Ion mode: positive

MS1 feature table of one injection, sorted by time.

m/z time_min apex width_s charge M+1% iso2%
230.141 8.62 3.9e3 3 - - -
236.070 8.64 6.5e3 19 - - -
383.201 8.64 6.3e3 23 - - -
247.167 8.64 5.5e3 1 - - -
550.627 8.65 8.4e3 5 1 41 -
220.026 8.65 7.0e3 17 - - -
481.284 8.66 5.3e3 3 1 31 -
437.198 8.66 3.7e3 9 - - -
828.541 8.66 3.6e3 2 1 62 -
459.302 8.66 9.6e3 3 1 33 -
247.163 8.66 5.1e3 3 - - -
349.184 8.66 4.8e3 24 - - -
403.237 8.66 4.4e3 3 1 32 -
766.575 8.66 4.1e3 3 1 53 -
831.562 8.66 4.0e3 7 - - -
306.129 8.66 3.2e3 12 - - -
504.363 8.67 6.3e3 4 1 34 -
766.567 8.67 4.2e3 8 1 51 -
504.357 8.67 5.7e3 4 1 38 -
149.082 8.68 5.8e3 45 - - -
786.594 8.68 5.7e3 11 1 44 -
218.148 8.69 3.4e3 12 - - -
708.493 8.70 3.2e3 2 - - -
217.107 8.71 1.2e4 3 - - -
230.141 8.71 4.0e3 5 - - -
247.167 8.71 4.8e3 5 - - -
280.098 8.72 4.1e3 5 - - -
807.563 8.72 3.6e3 2 - - -
282.277 8.74 3.6e3 5 - - -
338.674 8.75 1.8e4 2 1 15 -
303.302 8.75 5.6e3 3 - - -
383.206 8.75 5.0e3 3 - - -
230.141 8.76 3.2e3 6 - - -
785.584 8.77 3.6e3 15 - - -
235.043 8.77 3.2e3 6 - - -
152.117 8.78 3.1e3 9 - - -
805.552 8.80 3.6e3 8 - - -
807.570 8.80 3.4e3 4 - - -
733.555 8.80 2.9e3 11 1 45 -
235.040 8.81 2.9e3 3 - - -
220.026 8.82 6.7e3 4 - - -
732.552 8.82 6.4e3 14 - - -
754.532 8.82 4.0e3 32 - - -
312.326 8.83 1.5e4 3 1 25 -
419.314 8.86 4.3e3 7 1 31 -
441.296 8.86 8.2e3 8 - - -
560.500 8.87 1.6e4 8 1 33 8
220.023 8.87 6.8e3 3 - - -
429.368 8.88 3.0e3 4 - - -
220.026 8.89 5.7e3 3 - - -
759.565 8.93 5.2e3 2 - - -
236.070 8.94 3.8e3 3 - - -
332.333 9.00 2.0e4 1 - - -
310.312 9.00 1.0e4 2 - - -
316.931 9.00 7.9e3 2 - - -
212.071 9.00 6.6e3 2 - - -
280.095 9.00 6.5e3 2 - - -
167.991 9.00 5.8e3 2 - - -
382.316 9.00 4.0e3 1 - - -
348.888 9.00 3.5e3 2 - - -
205.108 9.00 3.0e3 1 - - -
376.202 9.00 2.9e3 3 - - -
759.570 9.01 8.3e3 8 - - -
732.549 9.01 6.0e3 28 - - -
781.550 9.01 4.8e3 21 - - -
236.070 9.01 4.3e3 7 - - -
188.958 9.01 3.8e3 65 - - -
783.566 9.01 3.7e3 12 - - -
177.111 9.01 3.0e3 6 - - -
235.043 9.01 2.9e3 7 - - -
383.200 9.02 4.0e3 12 - - -
808.576 9.03 3.5e3 18 1 46 -
383.206 9.04 4.0e3 3 - - -
230.141 9.04 3.0e3 5 - - -
190.957 9.07 3.5e3 62 - - -
488.356 9.10 5.7e3 71 - - -
220.023 9.10 5.3e3 2 - - -
248.055 9.11 3.9e3 5 - - -
270.279 9.12 2.9e3 8 - - -
785.584 9.13 3.1e3 33 - - -
152.117 9.14 3.0e3 6 - - -
760.574 9.15 4.6e3 28 - - -
759.568 9.17 8.0e3 24 - - -
220.026 9.17 5.9e3 3 - - -
780.547 9.18 1.0e4 56 - - -
236.070 9.18 3.6e3 3 - - -
758.566 9.19 2.1e4 40 - - -
781.552 9.19 4.8e3 32 - - -
158.025 9.24 4.2e3 3 - - -
806.558 9.29 4.0e3 8 - - -
217.107 9.30 1.0e4 3 - - -
149.081 9.30 4.6e3 5 - - -
625.395 9.30 3.0e3 6 1 42 -
190.107 9.34 3.1e3 14 - - -
217.107 9.36 1.1e4 3 - - -
220.026 9.36 5.7e3 14 - - -
806.563 9.41 3.2e3 11 - - -
732.550 9.41 3.1e3 7 - - -
280.095 9.41 2.9e3 5 - - -
230.138 9.41 2.9e3 2 - - -
